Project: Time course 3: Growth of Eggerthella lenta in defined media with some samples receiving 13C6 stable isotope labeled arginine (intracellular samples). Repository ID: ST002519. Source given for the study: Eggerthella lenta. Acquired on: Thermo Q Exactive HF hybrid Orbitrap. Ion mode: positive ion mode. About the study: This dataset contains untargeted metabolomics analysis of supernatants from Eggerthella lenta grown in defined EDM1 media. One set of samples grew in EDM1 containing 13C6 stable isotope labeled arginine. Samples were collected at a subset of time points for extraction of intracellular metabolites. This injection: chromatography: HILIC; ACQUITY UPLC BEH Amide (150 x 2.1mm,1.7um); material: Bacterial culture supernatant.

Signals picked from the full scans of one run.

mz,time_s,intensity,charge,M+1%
144.989,253,7.2e4,-,-
346.926,253,4.9e4,-,-
72.081,254,7.2e5,-,-
231.130,254,6.2e4,-,-
192.135,254,5.0e4,-,-
214.147,254,3.1e5,-,-
198.177,254,2.8e5,-,-
218.904,254,1.1e5,-,-
196.220,254,7.8e4,-,-
144.988,255,7.2e4,-,-
209.946,255,5.7e4,-,-
214.119,256,9.6e4,-,-
72.937,257,5.9e5,-,-
214.150,257,2.0e5,-,-
214.109,257,3.6e5,-,-
69.045,257,1.1e5,-,-
214.126,257,9.8e4,-,-
183.000,257,6.8e4,-,-
313.143,257,5.3e4,-,-
404.816,257,5.3e4,-,-
97.973,257,4.9e4,-,-
331.205,258,7.2e5,1,20
130.086,258,3.8e5,-,-
214.033,258,3.0e5,-,-
112.956,258,2.1e5,-,-
96.961,258,1.3e5,-,-
214.064,258,1.2e5,-,-
198.196,258,8.5e4,-,-
74.085,258,7.3e4,-,-
182.939,258,6.8e4,-,-
214.060,258,5.3e4,-,-
60.057,258,5.1e4,-,-
214.144,258,2.2e5,-,-
197.168,258,1.1e5,-,-
300.202,258,6.5e4,-,-
245.114,258,6.4e4,-,-
201.976,259,4.6e4,-,-
140.967,260,6.3e4,-,-
494.812,260,4.8e4,-,-
192.048,261,6.3e4,-,-
309.895,261,5.3e4,-,-
182.976,261,2.0e5,-,-
141.967,261,1.7e5,-,-
182.969,261,7.2e4,-,-
276.897,261,7.0e4,-,-
208.170,261,5.7e4,-,-
277.860,261,5.5e4,-,-
140.967,261,5.4e4,-,-
239.149,262,8.3e4,-,-
141.989,262,8.1e4,-,-
218.154,262,8.1e4,-,-
338.342,262,6.4e4,-,-
99.014,262,5.9e4,-,-
385.124,262,5.2e4,-,-
136.076,262,4.7e4,-,-
343.212,262,4.6e4,-,-
198.177,262,2.5e5,-,-
237.232,262,8.4e4,-,-
214.130,262,6.8e4,-,-
234.115,262,6.3e4,-,-
158.024,262,6.2e4,-,-
183.001,262,6.0e4,-,-
60.058,262,5.7e4,-,-
248.863,263,5.9e4,-,-
214.972,264,1.4e5,-,-
184.181,264,4.9e4,-,-
214.148,264,2.6e5,-,-
130.967,264,1.3e5,-,-
183.032,264,7.0e4,-,-
194.118,264,5.4e4,-,-
197.980,264,4.8e4,-,-
214.029,265,2.2e5,-,-
201.976,265,5.6e4,-,-
99.013,265,4.9e4,-,-
99.969,266,5.0e4,-,-
100.039,266,4.7e4,-,-
140.996,266,6.4e5,-,-
88.112,266,3.8e5,-,-
326.920,266,2.7e5,-,-
327.919,266,1.4e5,-,-
182.998,266,1.0e5,-,-
182.939,266,7.6e4,-,-
169.977,266,7.5e4,-,-
486.846,266,5.9e4,-,-
202.144,266,5.7e4,-,-
355.877,266,5.5e4,-,-
182.969,266,5.5e4,-,-
72.081,267,7.6e5,-,-
182.995,267,2.3e5,-,-
192.102,267,2.2e5,-,-
196.180,267,2.2e5,-,-
94.065,267,1.4e5,-,-
214.116,267,1.3e5,-,-
217.098,268,7.2e4,-,-
199.964,268,6.3e4,-,-
117.074,268,5.1e4,-,-
214.112,269,2.3e5,-,-
114.964,269,1.0e5,-,-
184.989,269,9.9e4,-,-
114.935,269,5.5e4,-,-
196.154,269,7.9e4,-,-
155.974,269,6.1e4,-,-
99.969,269,4.7e4,-,-
154.990,270,3.1e5,-,-
214.032,270,3.1e5,-,-
198.177,270,2.8e5,-,-
196.160,270,2.1e5,-,-
96.972,270,2.0e5,-,-
538.723,270,1.1e5,-,-
434.822,270,5.4e4,-,-
91.054,270,5.3e4,-,-
72.937,270,7.5e5,-,-
77.039,270,7.0e5,1,7
98.961,270,2.7e5,-,-
111.968,270,2.5e5,-,-
182.976,270,2.2e5,-,-
136.062,270,1.8e5,-,-
170.096,270,1.0e5,-,-
214.052,270,9.8e4,-,-
197.168,270,8.9e4,-,-
99.948,270,7.4e4,-,-
140.967,270,6.9e4,-,-
209.946,270,6.3e4,-,-
196.145,270,5.5e4,-,-
432.823,270,5.4e4,-,-
213.974,270,4.9e4,-,-
371.316,270,4.8e4,-,-
176.960,270,4.6e4,-,-
289.889,271,3.8e5,-,-
214.145,271,3.3e5,-,-
111.055,271,2.7e5,-,-
354.932,271,1.2e5,-,-
214.977,271,1.1e5,-,-
213.208,271,1.0e5,-,-
214.126,271,9.6e4,-,-
115.979,271,7.8e4,-,-
182.969,271,7.2e4,-,-
366.798,271,5.6e4,-,-
214.210,271,5.0e4,-,-
99.092,271,4.6e4,-,-
214.067,272,1.8e5,-,-
214.116,272,1.7e5,-,-
240.991,272,9.9e4,-,-
230.248,272,8.5e4,-,-
214.131,272,6.9e4,-,-
196.219,272,6.5e4,-,-
304.902,272,6.1e4,-,-
96.961,272,1.6e5,-,-
392.793,272,1.5e5,-,-
345.895,272,1.4e5,-,-
141.970,272,8.6e4,-,-
196.120,272,7.9e4,-,-
198.196,272,7.6e4,-,-
306.902,272,7.0e4,-,-
183.001,272,6.6e4,-,-
217.098,272,5.3e4,-,-
258.886,272,4.7e4,-,-
445.819,272,4.6e4,-,-
100.932,273,3.1e5,-,-
125.071,273,3.1e5,-,-
329.919,273,2.1e5,-,-
264.873,273,2.0e5,-,-
291.885,273,1.6e5,-,-
196.184,273,9.9e4,-,-
137.988,273,9.8e4,-,-
244.867,273,7.5e4,-,-
431.824,273,6.7e4,-,-
97.965,273,5.8e4,-,-
128.951,273,2.8e5,-,-
141.953,273,2.6e5,-,-
214.972,273,1.3e5,-,-
141.947,273,8.2e4,-,-
159.027,273,6.9e4,-,-
152.107,273,4.7e4,-,-
115.095,273,4.7e4,-,-
145.990,273,4.6e4,-,-
196.161,275,2.1e5,-,-
214.150,276,2.4e5,-,-
196.222,276,6.4e4,-,-
181.170,276,5.8e4,-,-
130.159,276,4.4e5,-,-
192.160,276,2.9e5,-,-
182.976,276,2.2e5,-,-
129.959,276,1.9e5,-,-
214.119,276,1.3e5,-,-
303.904,276,1.1e5,-,-
405.824,276,9.2e4,-,-
123.100,276,8.3e4,-,-
198.196,276,7.1e4,-,-
117.110,276,5.6e4,-,-
214.138,277,8.1e4,-,-
188.129,278,1.1e5,-,-
228.105,278,9.7e4,-,-
99.014,278,7.9e4,-,-
219.048,278,6.4e4,-,-
359.819,278,2.3e5,-,-
209.092,278,2.1e5,-,-
332.911,278,1.1e5,-,-
103.054,278,5.6e4,-,-
304.038,278,5.3e4,-,-
288.892,279,3.2e5,-,-
318.792,279,1.7e5,-,-
364.798,279,1.2e5,-,-
215.104,279,9.6e4,-,-
141.989,279,8.4e4,-,-
214.042,279,6.7e4,-,-
214.126,279,5.6e4,-,-
214.051,279,5.3e4,-,-
197.168,279,9.9e4,-,-
213.208,279,9.6e4,-,-
214.978,279,8.9e4,-,-
140.967,279,7.4e4,-,-
196.219,279,7.3e4,-,-
167.090,279,6.2e4,-,-
241.228,279,5.6e4,-,-
143.118,279,5.5e4,-,-
140.127,279,5.4e4,-,-
190.979,279,4.9e4,-,-
97.973,279,4.7e4,-,-
160.970,280,9.6e4,-,-
177.980,280,5.5e4,-,-
176.144,280,4.7e4,-,-
71.971,280,4.7e4,-,-
143.959,281,6.9e5,-,-
274.274,281,2.2e5,-,-
139.999,281,1.4e5,-,-
198.196,281,9.2e4,-,-
60.058,281,7.9e4,-,-
99.014,281,7.6e4,-,-
118.943,281,7.0e4,-,-
218.091,281,5.7e4,-,-
72.937,281,7.8e5,-,-
182.191,281,2.4e5,-,-
317.190,281,1.9e5,-,-
307.900,281,1.2e5,-,-
246.243,281,1.0e5,-,-
97.076,281,8.0e4,-,-
217.098,281,6.3e4,-,-
407.824,281,5.9e4,-,-
100.932,282,3.2e5,-,-
214.031,282,3.1e5,-,-
214.112,282,2.1e5,-,-
197.001,282,7.1e4,-,-
140.967,282,6.2e4,-,-
97.965,282,5.4e4,-,-
188.165,282,5.1e4,-,-
316.797,282,5.1e4,-,-
201.976,282,5.1e4,-,-
214.071,282,3.5e5,-,-
100.510,282,5.9e4,-,-
214.057,283,1.2e5,-,-
118.123,283,7.5e5,1,7
214.064,283,1.2e5,-,-
196.121,283,6.8e4,-,-
141.102,283,5.3e4,-,-
196.154,284,7.7e4,-,-
182.941,284,6.9e4,-,-
505.750,284,4.7e4,-,-
286.892,285,2.8e5,-,-
196.161,285,1.8e5,-,-
83.060,285,1.7e5,-,-
197.168,285,1.1e5,-,-
60.057,285,7.7e4,-,-
183.030,285,7.3e4,-,-
272.903,285,5.0e4,-,-
214.977,285,9.3e4,-,-
231.059,285,7.5e4,-,-
322.286,285,5.5e4,-,-
74.085,286,6.4e4,-,-
194.118,286,5.3e4,-,-
214.035,286,2.4e5,-,-
258.984,286,1.1e5,-,-
157.170,286,1.1e5,-,-
161.092,286,9.5e4,-,-
115.070,286,6.2e4,-,-
117.085,287,1.2e5,-,-
198.196,287,8.5e4,-,-
214.211,287,4.6e4,-,-
214.149,287,3.0e5,-,-
141.989,287,9.0e4,-,-
214.123,287,8.0e4,-,-
140.967,287,7.2e4,-,-
138.092,288,3.3e5,-,-
137.046,288,1.4e5,-,-
107.049,288,8.3e4,-,-
118.068,288,5.3e4,-,-
435.820,288,5.1e4,-,-
167.093,288,1.8e5,-,-
144.113,288,1.1e5,-,-
60.081,290,2.9e5,-,-
99.014,290,9.2e4,-,-
140.967,290,6.2e4,-,-
214.204,290,4.7e4,-,-
268.104,291,2.3e5,-,-
116.143,291,1.4e5,-,-
133.076,291,7.6e4,-,-
160.108,291,5.4e4,-,-
165.114,291,5.2e4,-,-
200.074,291,5.2e4,-,-
147.952,291,4.7e4,-,-
156.150,291,4.7e4,-,-
151.097,291,4.6e4,-,-
243.059,291,2.6e5,1,20
218.212,291,2.1e5,-,-
206.048,291,1.5e5,-,-
215.105,291,1.0e5,-,-
198.196,291,8.3e4,-,-
214.055,291,6.8e4,-,-
309.895,291,4.9e4,-,-
196.223,291,4.8e4,-,-
78.042,292,5.0e4,-,-
214.060,292,1.0e5,-,-
60.058,293,1.1e5,-,-
115.964,293,5.6e4,-,-
147.027,293,4.9e4,-,-
125.107,294,5.4e5,-,-
144.081,294,4.2e5,1,14
95.060,294,1.3e5,-,-
161.108,294,1.1e5,-,-
140.127,294,4.9e4,-,-
388.903,294,4.7e4,-,-
182.978,294,1.9e5,-,-
248.103,294,7.3e4,-,-
99.092,295,3.5e5,-,-
141.991,295,6.5e4,-,-
198.196,295,8.4e4,-,-
84.081,296,5.5e5,-,-
215.105,296,1.1e5,-,-
343.296,296,8.9e4,-,-
249.948,296,6.5e4,-,-
195.994,296,5.5e4,-,-
143.154,296,5.1e4,-,-
75.100,296,8.3e5,-,-
245.952,296,3.8e5,-,-
233.122,296,6.9e4,-,-
85.065,296,5.5e4,-,-
214.030,297,2.6e5,-,-
313.195,297,2.2e5,-,-
295.275,297,1.1e5,-,-
464.723,297,8.3e4,-,-
197.168,297,8.2e4,-,-
219.048,297,6.7e4,-,-
357.824,297,6.6e4,-,-
214.135,297,6.1e4,-,-
631.992,297,5.2e4,-,-
218.091,297,4.8e4,-,-
223.054,297,4.8e4,-,-
240.973,297,2.4e5,-,-
182.977,297,2.1e5,-,-
386.903,297,1.9e5,-,-
282.000,297,1.6e5,-,-
99.014,297,1.4e5,-,-
247.953,297,1.1e5,-,-
100.394,297,8.5e4,-,-
77.999,297,8.5e4,-,-
110.522,297,7.8e4,-,-
99.831,297,7.7e4,-,-
286.978,297,6.4e4,-,-
313.929,297,5.7e4,-,-
214.109,298,4.8e5,-,-
214.067,298,3.1e5,-,-
196.156,298,1.0e5,-,-
183.001,298,8.0e4,-,-
128.082,298,5.5e4,-,-
121.076,298,4.6e4,-,-
214.054,299,1.2e5,-,-
107.071,299,1.0e5,-,-
213.207,300,8.1e4,-,-
98.014,300,6.9e4,-,-
78.042,300,6.1e4,-,-
214.050,300,8.1e4,-,-
136.076,300,7.3e4,-,-
667.012,300,5.2e4,-,-
89.507,301,2.9e5,-,-
198.177,301,2.7e5,-,-
163.991,301,1.1e5,-,-
87.004,301,9.4e4,-,-
158.024,301,7.0e4,-,-
103.131,301,6.6e4,-,-
230.248,301,4.9e4,-,-
491.807,301,4.7e4,-,-
214.150,301,1.9e5,-,-
60.081,301,1.8e5,-,-
205.994,301,1.2e5,-,-
60.058,301,8.8e4,-,-
196.119,301,7.8e4,-,-
80.050,301,7.3e4,-,-
702.434,301,7.1e4,-,-
141.928,301,7.0e4,-,-
366.798,301,6.2e4,-,-
684.623,301,5.3e4,-,-
61.011,302,7.5e5,-,-
90.041,302,2.1e5,-,-
97.514,302,1.5e5,-,-
107.068,302,1.4e5,-,-
693.628,302,7.9e4,-,-
693.428,302,7.6e4,-,-
107.066,302,7.2e4,-,-
141.066,302,4.9e4,-,-
135.102,302,4.8e4,-,-
